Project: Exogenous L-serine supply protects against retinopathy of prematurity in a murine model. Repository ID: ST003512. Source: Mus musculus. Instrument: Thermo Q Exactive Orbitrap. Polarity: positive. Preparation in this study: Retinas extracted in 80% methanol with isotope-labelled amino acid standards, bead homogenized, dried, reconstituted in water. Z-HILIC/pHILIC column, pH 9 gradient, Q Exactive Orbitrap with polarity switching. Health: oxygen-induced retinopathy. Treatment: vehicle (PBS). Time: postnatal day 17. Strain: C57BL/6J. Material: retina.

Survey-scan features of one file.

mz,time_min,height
416.3358,3.34,1.7e5
343.2944,3.34,1.5e5
242.0932,3.34,1.4e5
763.6013,3.34,1.2e5
494.3229,3.34,1.1e5
149.1168,3.34,9.8e4
583.2538,3.34,9.3e4
164.0522,3.34,6.7e4
207.0379,3.34,6.3e4
179.0253,3.34,6.1e4
438.3201,3.34,5.7e4
837.6110,3.34,5.6e4
154.1222,3.34,5.5e4
185.1280,3.34,4.8e4
158.1171,3.34,4.5e4
97.0651,3.34,3.3e4
125.0960,3.34,3.1e4
115.5480,3.34,2.7e4
187.1697,3.34,2.7e4
482.3595,3.34,2.5e4
284.3302,3.36,1.9e5
372.9217,3.36,1.8e5
324.8445,3.36,1.1e5
412.3047,3.36,9.9e4
374.9195,3.36,9.6e4
366.2630,3.36,9.2e4
233.0042,3.36,8.9e4
423.0448,3.36,6.3e4
385.0094,3.36,5.9e4
402.1072,3.36,5.7e4
128.1068,3.36,5.3e4
211.1322,3.36,4.4e4
327.0068,3.36,4.4e4
153.9809,3.36,3.6e4
69.8995,3.36,3.5e4
100.6551,3.36,3.1e4
383.0136,3.39,2.4e5
315.1346,3.39,2.0e5
384.2731,3.39,1.7e5
198.1846,3.39,1.6e5
